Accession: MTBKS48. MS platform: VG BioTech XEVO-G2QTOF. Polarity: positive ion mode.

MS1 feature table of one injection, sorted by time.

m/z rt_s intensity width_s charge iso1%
271.277 676 1.1e3 2 - -
401.189 676 4.7e2 2 - -
737.489 677 7.1e2 2 1 33
375.175 677 6.0e2 2 - -
497.324 677 5.1e2 1 - -
695.351 677 4.5e2 1 - -
693.447 677 5.7e2 2 - -
801.442 677 5.1e2 2 - -
101.071 677 4.4e2 1 - -
400.209 677 4.3e2 1 - -
480.280 677 6.6e2 0 - -
299.201 677 6.2e2 0 - -
693.459 678 7.2e2 1 - -
801.455 678 6.2e2 1 - -
617.408 678 4.7e2 1 - -
637.268 678 4.1e2 1 - -
601.414 678 9.3e2 1 - -
628.504 678 3.9e2 2 - -
649.422 678 1.1e3 1 1 41
584.477 678 4.3e2 2 - -
382.242 678 5.2e2 1 - -
605.386 678 4.5e2 1 - -
480.285 678 1.1e3 2 - -
299.196 678 7.5e2 1 - -
689.406 678 5.9e2 1 - -
163.112 678 5.5e2 2 - -
828.492 678 5.4e2 2 - -
633.408 678 4.0e2 1 - -
791.515 678 3.9e2 1 - -
467.279 678 9.4e2 2 1 24
435.289 678 7.4e2 2 - -
434.278 678 4.5e2 2 - -
382.251 678 4.4e2 1 - -
662.430 678 6.1e2 1 - -
407.264 679 6.3e2 2 1 32
631.410 679 3.9e2 1 - -
801.444 679 5.9e2 1 - -
561.379 679 1.1e3 2 1 38
801.462 679 5.7e2 1 1 49
149.931 679 9.0e2 10 - -
663.423 679 5.7e2 1 - -
609.453 679 4.3e2 1 1 45
631.395 679 4.1e2 1 - -
407.259 679 8.2e2 1 - -
382.245 679 3.9e2 1 - -
496.425 679 4.6e2 2 - -
627.465 679 4.0e2 1 - -
649.413 679 3.9e2 0 - -
828.474 679 1.1e3 2 - -
190.958 679 1.1e3 20 - -
480.414 679 5.9e2 1 - -
452.290 679 4.1e2 1 - -
341.213 679 3.9e2 2 - -
392.376 680 7.2e2 1 - -
829.474 680 9.6e2 2 - -
474.322 680 4.2e2 1 - -
480.426 680 8.9e2 1 - -
681.411 680 3.9e2 2 1 37
827.455 680 5.3e2 1 - -
146.980 680 5.5e2 3 - -
347.314 680 4.4e2 1 - -
392.372 681 9.1e2 1 - -
391.346 681 4.5e2 1 - -
517.343 681 4.1e2 1 - -
1115.655 681 4.6e2 1 1 40
407.295 681 6.8e2 3 - -
611.470 681 6.8e2 2 - -
503.330 681 6.9e2 1 - -
422.305 681 6.1e2 1 - -
407.301 681 6.7e2 4 - -
259.168 681 4.2e2 2 - -
593.272 682 8.1e2 2 - -
621.275 682 5.4e2 1 - -
381.238 682 6.7e2 1 - -
830.495 682 1.0e3 2 1 57
149.933 682 7.6e2 1 - -
147.931 683 9.8e2 14 - -
584.417 683 6.0e2 2 - -
171.149 683 4.0e2 1 - -
617.425 683 6.3e2 2 - -
370.329 683 4.1e2 2 - -
633.413 683 3.9e2 1 - -
827.459 683 3.9e2 2 - -
299.195 684 7.5e2 1 - -
645.408 684 5.9e2 2 - -
627.408 684 6.1e2 2 - -
791.492 684 5.7e2 1 - -
435.291 684 4.3e2 1 - -
163.111 684 5.9e2 2 - -
689.405 684 5.8e2 2 - -
467.284 684 5.6e2 2 - -
299.703 684 4.4e2 1 - -
451.288 684 6.6e2 2 - -
643.398 684 4.6e2 2 - -
677.414 684 3.9e2 0 1 51
279.097 684 1.0e3 1 - -
638.384 684 4.4e2 1 - -
341.213 684 6.0e2 2 - -
617.409 684 4.7e2 3 - -
259.174 684 4.5e2 1 - -
361.242 684 5.7e2 1 - -
647.406 684 4.8e2 0 - -
299.202 684 9.2e2 1 1 24
451.281 684 8.9e2 3 - -
791.510 684 7.0e2 1 - -
649.415 684 5.0e2 1 - -
149.932 685 7.9e2 2 - -
515.331 685 4.0e2 3 - -
299.704 685 5.6e2 2 - -
101.072 685 4.5e2 1 - -
633.414 685 4.0e2 2 - -
616.414 685 1.2e3 2 - -
617.431 685 4.5e2 2 - -
407.257 685 6.0e2 5 - -
315.194 685 5.7e2 4 - -
792.521 685 5.2e2 1 - -
471.315 685 5.1e2 1 - -
616.408 685 1.1e3 5 - -
539.335 685 1.1e3 3 - -
299.201 685 9.9e2 2 - -
427.281 685 9.4e2 2 - -
650.131 685 7.2e2 2 - -
639.391 685 7.1e2 2 1 64
639.421 685 6.4e2 2 1 39
146.979 685 4.4e2 4 - -
683.432 685 6.2e2 2 - -
190.953 685 6.2e2 2 - -
422.301 685 4.7e2 2 - -
467.275 685 4.0e2 2 - -
361.237 685 1.0e3 3 - -
649.128 685 1.0e3 2 1 58
471.304 685 6.0e2 2 - -
649.110 685 5.1e2 2 - -
371.101 685 4.4e2 3 - -
196.063 685 4.1e2 3 - -
382.253 687 4.7e2 2 - -
627.391 687 7.5e2 2 - -
673.413 687 4.0e2 1 - -
628.410 687 5.0e2 2 - -
85.076 687 6.5e2 1 - -
661.399 687 5.4e2 1 - -
361.243 687 8.3e2 3 - -
629.415 687 7.0e2 1 - -
613.434 688 1.0e3 2 - -
614.433 688 7.2e2 1 - -
613.411 688 6.0e2 1 - -
612.426 688 5.6e2 1 - -
627.410 688 9.0e2 3 - -
102.128 688 7.0e2 4 - -
657.415 688 6.1e2 1 - -
661.412 688 8.1e2 2 - -
615.419 688 6.9e2 1 - -
614.443 688 5.3e2 1 - -
611.422 688 5.1e2 1 - -
614.416 688 4.7e2 1 - -
586.443 688 4.0e2 2 - -
629.424 688 1.0e3 1 1 41
661.421 688 8.7e2 1 - -
657.425 688 5.9e2 1 - -
628.413 688 4.4e2 1 - -
645.415 688 7.8e2 4 - -
616.410 688 4.9e2 2 - -
569.423 688 9.1e2 1 - -
447.287 688 4.1e2 1 - -
622.295 688 6.5e2 1 - -
638.277 689 6.1e2 1 - -
614.429 689 5.7e2 1 - -
630.416 689 4.1e2 2 - -
627.401 689 4.0e2 1 - -
648.253 689 7.8e2 3 - -
1215.603 689 7.5e2 1 - -
85.076 689 4.9e2 1 - -
693.238 689 5.1e2 2 1 33
637.256 689 4.2e2 2 - -
638.268 689 1.0e3 1 - -
1254.530 689 6.3e2 1 - -
624.283 689 4.9e2 1 - -
615.417 689 6.4e2 1 - -
651.286 690 8.2e2 1 1 38
1216.579 690 5.7e2 1 - -
621.263 690 4.5e2 2 - -
299.203 690 4.2e2 1 - -
656.279 690 1.1e3 2 - -
671.269 690 5.4e2 2 - -
629.279 690 4.7e2 3 - -
657.291 690 4.4e2 1 - -
615.396 690 4.0e2 1 - -
640.278 690 5.0e2 1 - -
648.266 690 4.8e2 1 - -
623.278 690 1.1e3 1 - -
648.243 690 6.0e2 2 - -
655.256 690 5.9e2 1 - -
661.408 690 4.9e2 2 - -
640.301 690 4.4e2 1 - -
85.076 690 5.0e2 1 - -
615.407 690 5.2e2 1 - -
568.440 690 4.4e2 1 - -
104.108 690 3.8e2 0 - -
619.409 690 4.1e2 1 - -
622.291 691 5.2e2 1 - -
1252.545 691 8.9e2 0 - -
407.298 691 4.3e2 1 - -
399.294 691 4.1e2 1 - -
338.344 691 4.1e2 2 - -
567.428 691 5.6e2 1 - -
259.167 691 3.9e2 2 - -
85.078 691 4.6e2 1 - -
583.424 692 5.3e2 1 - -
401.187 692 4.6e2 2 - -
381.237 692 4.5e2 2 - -
275.272 692 4.3e2 1 - -
399.294 692 4.5e2 1 - -
361.242 692 6.1e2 1 - -
407.296 692 3.9e2 1 - -
361.236 692 9.3e2 2 - -
259.171 692 4.1e2 1 - -
606.274 692 9.1e2 1 - -
400.197 693 1.0e3 4 - -
401.194 693 5.2e2 1 - -
606.299 693 6.1e2 1 - -
171.149 694 4.0e2 3 - -
320.304 694 3.9e2 1 - -
259.175 694 4.2e2 2 - -
319.307 694 8.1e2 1 1 33
310.307 694 4.2e2 1 - -
645.252 694 9.8e2 2 - -
381.241 694 4.6e2 1 - -
401.193 694 4.2e2 3 - -
190.958 694 1.0e3 9 - -
259.172 694 5.5e2 2 - -
599.412 695 6.0e2 1 1 41
85.076 695 5.1e2 2 - -
196.065 695 4.7e2 1 - -
149.931 696 1.0e3 12 - -
608.303 696 5.8e2 1 1 35
85.076 696 5.1e2 2 - -
606.290 696 3.9e2 1 - -
400.203 696 7.0e2 1 - -
259.165 696 5.2e2 1 - -
147.932 697 1.1e3 10 - -
639.403 697 7.2e2 2 - -
407.305 697 4.6e2 2 - -
400.195 697 1.1e3 6 - -
677.441 697 4.6e2 1 - -
167.033 698 5.8e2 1 - -
338.341 698 4.1e2 1 - -
196.064 698 4.6e2 1 - -
436.334 698 3.9e2 1 - -
149.025 698 9.2e2 2 - -
430.246 698 7.8e2 2 - -
167.036 698 4.6e2 2 - -
407.298 698 6.0e2 1 - -
171.150 698 4.3e2 1 - -
431.240 698 4.0e2 1 - -
234.017 698 3.8e2 2 - -
941.620 698 7.1e2 3 - -
523.338 699 8.9e2 2 1 45
941.604 699 5.4e2 2 - -
853.568 699 7.1e2 1 - -
102.128 699 6.6e2 4 - -
898.588 699 6.2e2 2 - -
599.419 699 3.9e2 1 - -
942.620 699 4.1e2 1 1 43
188.958 699 1.2e3 19 - -
429.249 700 4.8e2 1 - -
401.192 700 4.3e2 1 - -
407.293 700 4.6e2 1 - -
898.586 701 6.7e2 1 - -
765.499 701 6.4e2 1 - -
810.552 701 4.2e2 1 - -
898.619 701 4.2e2 1 - -
809.557 701 6.4e2 1 - -
941.610 701 4.4e2 2 - -
401.196 701 3.8e2 1 - -
897.594 702 8.9e2 1 - -
853.578 702 9.1e2 1 - -
586.465 702 5.9e2 1 - -
744.582 702 4.0e2 1 - -
809.539 702 9.3e2 0 - -
854.571 702 4.2e2 2 - -
259.170 702 4.6e2 2 - -
720.396 703 6.1e2 1 - -
759.425 703 7.2e2 1 - -
196.064 703 3.9e2 1 - -
721.384 703 4.1e2 2 - -
760.413 703 1.2e3 2 - -
361.238 703 9.3e2 4 - -
633.438 703 7.2e2 1 - -
821.414 703 5.4e2 3 - -
656.534 703 5.1e2 2 - -
723.141 703 5.0e2 1 - -
742.349 703 4.0e2 2 1 39
769.473 703 3.9e2 1 - -
721.497 703 5.6e2 1 - -
738.475 703 4.5e2 1 - -
781.373 703 4.3e2 3 1 54
897.579 703 4.3e2 0 - -
720.388 703 8.8e2 1 - -
607.292 703 7.6e2 4 1 50
724.136 703 3.9e2 2 - -
788.485 704 7.2e2 2 - -
738.483 704 5.5e2 2 - -
567.445 704 5.1e2 1 - -
633.431 704 9.3e2 2 - -
686.442 704 4.4e2 1 - -
335.261 704 6.4e2 2 - -
720.376 704 8.4e2 1 - -
545.392 704 3.9e2 2 - -
766.516 704 9.3e2 5 - -
695.343 704 5.5e2 1 - -
307.225 704 4.6e2 2 - -
770.496 704 4.3e2 2 - -
612.508 704 4.2e2 1 1 35
788.463 704 1.1e3 2 1 30
589.416 704 6.2e2 1 - -
338.344 704 3.9e2 1 - -
502.367 704 3.9e2 1 - -
793.589 704 6.4e2 2 - -
834.579 704 5.5e2 1 - -
871.563 704 4.0e2 1 - -
760.395 704 3.9e2 1 - -
680.353 704 7.1e2 2 - -
769.497 704 7.0e2 1 - -
645.392 704 4.0e2 1 - -
501.358 705 7.1e2 3 - -
794.576 705 4.5e2 0 - -
793.555 705 9.4e2 1 - -
259.173 705 5.3e2 2 - -
146.981 705 5.1e2 3 - -
741.349 705 8.8e2 3 1 37
788.479 705 4.5e2 1 - -
720.403 705 4.5e2 1 - -
760.420 705 1.0e3 1 1 44
464.432 705 5.2e2 2 - -
407.291 705 4.8e2 0 - -
720.386 705 6.1e2 1 - -
760.435 705 4.4e2 1 - -
679.343 705 9.0e2 1 - -
760.408 705 6.5e2 0 - -
607.284 706 3.9e2 1 - -
871.575 706 4.6e2 2 - -
361.242 706 8.6e2 1 - -
188.958 706 1.1e3 3 - -
259.168 706 4.5e2 2 - -
786.474 707 7.9e2 1 - -
196.068 707 5.0e2 1 - -
871.558 707 4.6e2 1 - -
607.294 707 6.1e2 5 - -
400.200 708 9.5e2 2 - -
259.169 708 4.3e2 1 - -
400.194 709 6.8e2 1 - -
401.201 709 4.3e2 1 - -
400.198 709 7.8e2 1 - -
567.427 709 6.3e2 1 - -
234.019 709 4.5e2 3 - -
806.496 709 4.1e2 1 - -
805.483 709 7.0e2 1 - -
871.563 709 5.6e2 1 - -
567.416 709 6.9e2 2 - -
499.337 710 4.3e2 1 - -
805.489 710 6.4e2 2 - -
171.149 710 4.1e2 1 - -
457.270 710 5.7e2 2 - -
149.931 710 9.8e2 3 - -
85.076 710 5.5e2 2 - -
806.483 710 3.9e2 2 - -
196.064 711 7.9e2 4 - -
659.428 711 7.3e2 3 - -
400.192 711 5.9e2 1 - -
196.059 711 4.1e2 1 - -
805.502 711 3.9e2 2 1 35
101.071 711 4.6e2 1 - -
457.273 711 6.4e2 4 - -
871.572 712 6.4e2 2 - -
88.076 712 4.4e2 1 - -
407.298 712 7.5e2 6 - -
259.169 712 5.3e2 2 - -
419.315 712 5.8e2 2 - -
419.308 712 5.8e2 1 - -
102.128 712 1.0e3 4 - -
234.020 712 5.2e2 1 - -
871.569 713 6.3e2 2 - -
419.317 713 5.2e2 1 - -
196.066 713 7.8e2 1 - -
872.574 714 5.7e2 2 - -
479.369 714 4.0e2 2 - -
457.274 714 6.3e2 1 - -
407.303 714 5.3e2 0 - -
807.506 715 4.0e2 1 - -
400.195 715 7.3e2 2 - -
234.022 715 4.9e2 2 - -
457.284 715 5.0e2 1 - -
871.583 715 6.9e2 5 - -
147.932 715 1.0e3 3 - -
146.980 716 4.0e2 5 - -
463.379 716 4.0e2 1 - -
667.433 716 4.2e2 1 - -
146.983 716 5.6e2 1 - -
400.201 716 4.0e2 2 - -
675.670 717 1.1e3 2 - -
